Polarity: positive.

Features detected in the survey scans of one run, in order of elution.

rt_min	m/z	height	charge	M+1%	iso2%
4.13	582.189	9.5e3	-	-	-
4.13	612.039	9.1e3	2	109	-
4.13	574.684	8.9e3	-	-	-
4.13	894.783	8.8e3	-	-	-
4.13	723.444	8.1e3	-	-	-
4.13	582.358	7.9e3	3	170	-
4.13	676.220	7.5e3	-	-	-
4.13	299.111	6.4e3	-	-	-
4.14	727.450	3.5e4	-	-	-
4.14	608.057	3.2e4	3	178	-
4.14	726.657	3.1e4	-	-	-
4.14	717.251	2.9e4	-	-	-
4.14	893.547	2.8e4	2	54	-
4.14	726.054	2.6e4	-	-	-
4.14	601.383	2.5e4	-	-	-
4.14	727.050	2.4e4	-	-	-
4.14	602.370	2.2e4	3	140	-
4.14	605.381	1.9e4	-	-	-
4.14	904.298	1.9e4	2	127	-
4.14	606.209	1.8e4	1	48	-
4.14	599.037	1.6e4	-	-	-
4.14	591.362	1.5e4	3	140	-
4.14	597.197	1.3e4	-	-	-
4.14	714.246	1.3e4	-	-	-
4.14	714.045	1.2e4	-	-	-
4.14	599.702	1.2e4	-	-	-
4.14	723.050	1.1e4	-	-	-
4.14	727.849	1.0e4	-	-	-
4.14	722.850	9.7e3	-	-	-
4.14	736.654	9.3e3	-	-	-
4.14	603.701	8.2e3	-	-	-
4.14	723.252	7.4e3	-	-	-
4.14	604.537	7.4e3	-	-	-
4.14	736.053	3.1e4	1	45	-
4.14	735.462	2.8e4	-	-	-
4.14	736.253	2.6e4	1	53	-
4.14	904.552	2.6e4	2	67	-
4.14	915.558	2.2e4	2	69	-
4.14	616.061	2.2e4	-	-	-
4.14	903.061	2.1e4	1	58	84
4.14	612.716	2.0e4	-	-	-
4.14	727.650	1.9e4	-	-	-
4.14	736.454	1.9e4	-	-	-
4.14	728.443	1.7e4	-	-	-
4.14	605.210	1.7e4	3	111	-
4.14	726.857	1.7e4	-	-	-
4.14	613.059	1.5e4	-	-	-
4.14	613.711	1.4e4	1	53	-
4.14	606.039	1.0e4	3	103	-
4.14	619.378	9.4e3	3	94	-
4.14	731.854	9.2e3	-	-	-
4.14	596.697	7.7e3	-	-	-
4.14	611.873	7.3e3	3	169	-
4.15	914.317	3.2e4	2	68	-
4.15	743.868	3.2e4	-	-	-
4.15	925.574	2.7e4	-	-	-
4.15	622.727	2.7e4	3	166	-
4.15	615.390	2.7e4	-	-	-
4.15	925.324	2.7e4	2	72	-
4.15	620.224	2.0e4	-	-	-
4.15	735.856	2.0e4	1	45	-
4.15	734.861	2.0e4	-	-	-
4.15	914.066	1.9e4	2	155	-
4.15	620.054	1.6e4	-	-	-
4.15	743.667	1.5e4	-	-	-
4.15	745.260	1.5e4	-	-	-
4.15	735.663	1.4e4	-	-	-
4.15	925.073	1.4e4	1	76	96
4.15	744.470	1.3e4	-	-	-
4.15	613.544	1.3e4	-	-	-
4.15	621.217	1.1e4	2	61	-
4.15	611.709	1.1e4	2	111	-
4.15	620.715	1.1e4	3	108	-
4.15	745.851	1.1e4	-	-	-
4.15	619.213	9.6e3	2	92	-
4.15	610.710	9.2e3	-	-	-
4.15	746.053	8.9e3	-	-	-
4.15	537.194	8.7e3	-	-	-
4.15	618.207	8.3e3	-	-	-
4.15	543.769	7.9e3	-	-	-
4.15	740.460	7.6e3	-	-	-
4.15	530.903	7.3e3	-	-	-
4.15	635.386	6.9e3	-	-	-
4.15	744.069	3.3e4	-	-	-
4.15	623.556	3.2e4	3	128	-
4.15	752.874	2.9e4	-	-	-
4.15	630.895	2.7e4	3	162	-
4.15	936.581	2.5e4	-	-	-
4.15	936.330	2.5e4	2	78	-
4.15	744.860	2.4e4	-	-	-
4.15	745.059	2.2e4	-	-	-
4.15	744.269	2.2e4	-	-	-
4.15	753.864	2.1e4	-	-	-
4.15	753.665	2.1e4	-	-	-
4.15	926.566	1.8e4	2	72	-
4.15	744.660	1.8e4	1	38	-
4.15	937.570	1.6e4	2	71	-
4.15	753.466	1.5e4	1	58	-
4.15	754.065	1.3e4	-	-	-
4.15	628.220	1.3e4	-	-	-
4.15	936.079	1.1e4	1	85	105
4.15	627.223	1.0e4	3	115	-
4.15	753.274	9.5e3	-	-	-
4.15	745.458	9.1e3	-	-	-
4.15	542.920	7.8e3	-	-	-
4.15	542.777	7.5e3	-	-	-
4.15	604.370	7.5e3	-	-	-
4.15	537.337	7.4e3	-	-	-
4.15	988.592	6.6e3	-	-	-
4.15	754.265	6.5e3	-	-	-
4.15	620.568	6.2e3	-	-	-
4.16	638.400	3.2e4	3	83	-
4.16	752.673	2.6e4	-	-	-
4.16	638.229	2.5e4	3	117	-
4.16	631.391	2.3e4	3	74	-
4.16	761.477	2.2e4	-	-	-
4.16	761.679	2.2e4	-	-	-
4.16	630.734	2.1e4	-	-	-
4.16	630.065	2.1e4	-	-	-
4.16	947.338	1.9e4	2	71	-
4.16	753.072	1.8e4	-	-	-
4.16	637.402	1.7e4	-	-	-
4.16	762.668	1.7e4	-	-	-
4.16	638.077	1.6e4	-	-	-
4.16	948.579	1.5e4	-	-	-
4.16	752.470	1.4e4	-	-	-
4.16	543.626	1.1e4	-	-	-
4.16	937.321	1.1e4	2	141	-
4.16	543.482	1.1e4	-	-	-
4.16	761.277	1.1e4	-	-	-
4.16	762.077	1.1e4	-	-	-
4.16	754.658	9.9e3	-	-	-
4.16	947.086	8.8e3	-	-	-
4.16	634.217	8.4e3	-	-	-
4.16	550.055	7.7e3	-	-	-
4.16	555.927	7.7e3	-	-	-
4.16	544.335	7.6e3	-	-	-
4.16	635.231	7.2e3	-	-	-
4.16	635.556	6.5e3	-	-	-
4.16	625.715	5.7e3	2	114	-
4.16	546.777	5.4e3	-	-	-
4.16	645.079	3.1e4	-	-	-
4.16	645.734	3.0e4	3	64	-
4.16	770.485	1.9e4	-	-	-
4.16	947.588	1.9e4	-	-	-
4.16	958.593	1.7e4	-	-	-
4.16	761.880	1.6e4	-	-	-
4.16	644.741	1.5e4	-	-	-
4.16	771.476	1.5e4	-	-	-
4.16	771.273	1.5e4	-	-	-
4.16	639.393	1.4e4	-	-	-
4.16	770.684	1.4e4	-	-	-
4.16	634.897	1.4e4	-	-	-
4.16	556.062	1.3e4	-	-	-
4.16	762.270	1.3e4	-	-	-
4.16	549.773	1.3e4	-	-	-
4.16	634.728	1.3e4	3	68	-
4.16	549.915	1.3e4	-	-	-
4.16	771.080	1.2e4	-	-	-
4.16	762.868	1.2e4	-	-	-
4.16	959.584	1.2e4	-	-	-
4.16	642.235	1.1e4	-	-	-
4.16	556.206	1.1e4	-	-	-
4.16	556.776	1.0e4	-	-	-
4.16	770.083	9.7e3	-	-	-
4.16	555.498	9.6e3	-	-	-
4.16	771.675	9.5e3	-	-	-
4.16	635.725	9.5e3	-	-	-
4.16	550.479	9.2e3	-	-	-
4.16	549.629	8.9e3	-	-	-
4.16	556.346	8.0e3	-	-	-
4.16	959.094	7.7e3	-	-	-
4.16	642.727	7.7e3	2	89	-
4.16	763.466	7.6e3	-	-	-
4.16	549.211	7.5e3	-	-	-
4.16	547.336	7.3e3	-	-	-
4.16	770.884	7.1e3	-	-	-
4.16	553.775	6.9e3	-	-	-
4.16	639.728	6.8e3	-	-	-
4.16	549.350	6.3e3	-	-	-
4.16	648.731	5.5e3	-	-	-
4.16	555.786	5.0e3	-	-	-
4.17	644.909	2.8e4	3	83	-
4.17	652.246	2.5e4	3	83	-
4.17	652.414	2.4e4	-	-	-
4.17	645.569	1.8e4	3	140	-
4.17	770.281	1.7e4	-	-	-
4.17	958.344	1.7e4	2	66	-
4.17	779.289	1.6e4	-	-	-
4.17	779.087	1.6e4	-	-	-
4.17	652.908	1.5e4	3	164	-
4.17	652.745	1.4e4	3	166	-
4.17	969.351	1.3e4	2	83	-
4.17	780.079	1.3e4	-	-	-
4.17	562.495	1.3e4	-	-	-
4.17	780.282	1.2e4	-	-	-
4.17	652.081	1.1e4	-	-	-
4.17	561.645	1.1e4	-	-	-
4.17	645.410	1.1e4	-	-	-
4.17	779.489	1.0e4	-	-	-
4.17	562.642	1.0e4	-	-	-
4.17	555.642	8.5e3	-	-	-
4.17	780.479	8.3e3	-	-	-
4.17	779.884	8.0e3	-	-	-
4.17	958.093	7.9e3	-	-	-
4.17	561.933	7.9e3	-	-	-
4.17	556.913	7.7e3	-	-	-
4.17	969.102	7.7e3	2	184	-
4.17	563.061	7.2e3	-	-	-
4.17	556.630	7.2e3	-	-	-
4.17	555.357	7.1e3	-	-	-
4.17	649.405	6.9e3	3	109	-
4.17	618.711	6.5e3	-	-	-
4.17	960.084	6.3e3	-	-	-
4.17	559.920	6.0e3	-	-	-
4.17	780.681	5.1e3	-	-	-
4.17	781.270	4.9e3	-	-	-
4.17	659.587	2.1e4	3	77	-
4.17	659.751	2.0e4	2	63	-
4.17	660.408	1.7e4	3	76	-
4.17	568.640	1.3e4	1	56	-
4.17	788.094	1.2e4	-	-	-
4.17	562.353	1.1e4	-	-	-
4.17	787.894	1.1e4	-	-	-
4.17	561.789	1.1e4	-	-	-
4.17	980.608	1.1e4	1	71	-
4.17	788.888	1.0e4	-	-	-
4.17	980.355	1.0e4	2	75	-
4.17	568.930	1.0e4	-	-	-
4.17	789.085	9.9e3	-	-	-
4.17	568.080	9.6e3	-	-	-
4.17	788.294	9.5e3	-	-	-
4.17	567.936	9.4e3	-	-	-
4.17	660.088	9.1e3	-	-	-
4.17	563.205	7.8e3	-	-	-
4.17	562.782	7.6e3	-	-	-
4.17	649.580	7.3e3	-	-	-
4.17	778.889	7.0e3	-	-	-
4.17	656.908	6.9e3	-	-	-
4.17	568.501	6.8e3	-	-	-
4.17	981.846	6.7e3	-	-	-
4.17	788.688	6.3e3	-	-	-
4.17	656.739	6.2e3	-	-	-
4.17	664.247	6.0e3	-	-	-
4.17	571.936	5.7e3	-	-	-
4.17	980.105	5.1e3	-	-	-
4.17	650.233	5.0e3	-	-	-
4.17	657.735	5.0e3	-	-	-
4.17	982.099	4.8e3	-	-	-
4.17	571.790	4.5e3	-	-	-
4.17	566.349	4.5e3	-	-	-
4.18	667.092	1.6e4	-	-	-
4.18	667.749	1.5e4	2	43	-
4.18	568.787	1.5e4	-	-	-
4.18	666.921	1.2e4	3	104	-
4.18	674.260	1.2e4	3	102	-
4.18	574.932	1.1e4	-	-	-
4.18	796.699	1.1e4	-	-	-
4.18	575.074	1.0e4	-	-	-
4.18	796.898	9.9e3	-	-	-
4.18	581.362	9.7e3	-	-	-
4.18	991.364	9.5e3	2	88	-
4.18	574.791	8.9e3	-	-	-
4.18	805.703	8.8e3	-	-	-
4.18	991.613	8.6e3	1	70	-
4.18	659.414	8.3e3	-	-	-
4.18	805.502	8.2e3	-	-	-
4.18	574.223	8.2e3	-	-	-
4.18	797.105	8.0e3	-	-	-
4.18	574.367	7.8e3	-	-	-
4.18	661.406	7.7e3	-	-	-
4.18	797.891	7.6e3	-	-	-
4.18	666.754	7.5e3	-	-	-
4.18	575.217	7.3e3	-	-	-
4.18	575.641	7.3e3	-	-	-
4.18	569.493	7.2e3	-	-	-
4.18	569.352	7.1e3	-	-	-
4.18	581.931	7.1e3	-	-	-
4.18	789.287	7.0e3	-	-	-
4.18	797.494	7.0e3	-	-	-
4.18	797.691	6.9e3	-	-	-
4.18	806.694	6.9e3	-	-	-
4.18	574.510	6.2e3	-	-	-
4.18	667.423	6.0e3	-	-	-
4.18	805.903	6.0e3	-	-	-
4.18	568.221	5.9e3	-	-	-
4.18	992.858	5.7e3	-	-	-
4.18	805.304	5.6e3	-	-	-
4.18	668.410	5.6e3	-	-	-
4.18	798.091	5.6e3	-	-	-
4.18	575.499	5.5e3	-	-	-
4.18	567.788	5.4e3	-	-	-
4.18	574.653	5.2e3	-	-	-
4.18	569.071	4.8e3	-	-	-
4.18	575.360	4.8e3	-	-	-
4.18	992.114	4.8e3	2	128	-
4.18	569.782	4.4e3	-	-	-
4.18	991.117	4.2e3	-	-	-
4.18	681.762	1.1e4	-	-	-
4.18	674.428	1.1e4	-	-	-
4.18	580.657	9.1e3	-	-	-
4.18	581.220	8.6e3	-	-	-
4.18	587.797	8.6e3	-	-	-
4.18	580.514	8.4e3	-	-	-
4.18	682.423	8.4e3	3	96	-
4.18	580.799	7.8e3	-	-	-
4.18	581.507	7.6e3	-	-	-
4.18	674.919	6.7e3	3	171	-
4.18	806.495	5.9e3	-	-	-
4.18	674.759	5.9e3	3	188	-
4.18	582.072	5.8e3	-	-	-
4.18	587.093	5.7e3	-	-	-
4.18	815.502	5.5e3	-	-	-
4.18	581.792	5.5e3	-	-	-
4.18	581.077	5.4e3	-	-	-
4.18	580.945	5.4e3	-	-	-
4.18	575.927	5.2e3	-	-	-
4.18	675.915	5.1e3	3	94	-
4.18	581.649	4.8e3	-	-	-
4.18	683.254	4.7e3	-	-	-
4.18	582.214	4.4e3	-	-	-
4.18	587.942	4.3e3	-	-	-
4.18	671.750	4.1e3	-	-	-
4.18	572.787	4.0e3	-	-	-
4.19	681.600	1.1e4	3	68	-
4.19	587.653	9.3e3	-	-	-
4.19	593.800	8.9e3	1	43	-
4.19	586.945	8.6e3	-	-	-
4.19	586.802	7.8e3	-	-	-
4.19	689.105	7.7e3	-	-	-
4.19	689.761	7.2e3	3	69	-
4.19	682.255	7.0e3	3	111	-
4.19	593.234	6.6e3	-	-	-
4.19	689.270	6.6e3	-	-	-
4.19	814.710	6.4e3	-	-	-
4.19	588.219	6.3e3	-	-	-
4.19	814.309	6.3e3	-	-	-
4.19	814.507	5.8e3	-	-	-
4.19	594.083	5.8e3	-	-	-
4.19	588.360	5.7e3	-	-	-
4.19	823.316	5.4e3	-	-	-
4.19	806.898	5.1e3	-	-	-
4.19	823.115	4.7e3	-	-	-
4.19	697.096	4.6e3	3	97	-
4.19	681.429	4.3e3	-	-	-
4.19	587.513	8.2e3	-	-	-
4.19	593.942	7.7e3	-	-	-
4.19	689.928	6.4e3	-	-	-
4.19	600.091	6.1e3	-	-	-
4.19	599.524	5.8e3	-	-	-
4.19	593.094	5.5e3	-	-	-
4.19	696.438	5.4e3	-	-	-
4.19	599.949	5.2e3	-	-	-
4.19	697.265	5.2e3	-	-	-
4.19	599.668	4.9e3	-	-	-
4.19	593.661	4.9e3	-	-	-
4.19	600.376	4.9e3	-	-	-
4.19	824.107	4.3e3	-	-	-
4.19	590.802	4.1e3	-	-	-
4.19	600.661	3.9e3	-	-	-
4.19	600.942	3.9e3	-	-	-
4.20	239.966	9.3e3	-	-	-
4.20	606.381	5.1e3	-	-	-
4.20	696.272	4.9e3	3	88	-
4.20	606.665	4.8e3	-	-	-
4.20	605.815	4.6e3	-	-	-
4.20	606.523	4.4e3	-	-	-
4.20	612.811	4.0e3	-	-	-
4.20	605.672	3.9e3	-	-	-
4.21	471.183	2.6e4	1	19	-
4.21	257.975	5.1e3	-	-	-
4.22	261.110	6.4e3	-	-	-
4.23	226.178	9.3e3	-	-	-
4.23	357.137	4.2e3	-	-	-
4.24	199.188	4.1e3	-	-	-
4.26	307.180	7.7e3	1	22	-
4.26	314.135	6.1e3	1	35	-
4.27	479.142	1.7e4	1	20	104
4.27	290.074	1.0e4	-	-	-
4.27	257.979	4.9e3	-	-	-
4.27	292.073	4.9e3	-	-	-
4.28	247.244	1.8e4	-	-	-
4.28	239.969	8.8e3	-	-	-
4.28	439.162	4.6e3	-	-	-
4.29	929.036	3.9e3	-	-	-
4.30	202.216	7.8e3	-	-	-
4.30	353.228	4.2e3	-	-	-
4.30	282.903	3.9e3	-	-	-
4.31	245.135	4.9e3	-	-	-
4.32	257.975	5.3e3	-	-	-
4.34	257.979	5.2e3	-	-	-
4.35	199.184	1.0e4	-	-	-
4.35	271.063	1.6e4	-	-	-
4.35	262.236	7.3e3	-	-	-
4.35	273.061	4.5e3	-	-	-
4.37	412.285	5.3e3	-	-	-
4.39	257.975	5.3e3	1	21	-
4.39	163.074	4.6e3	-	-	-
4.40	245.135	9.1e3	-	-	-
4.40	246.151	8.2e3	-	-	-
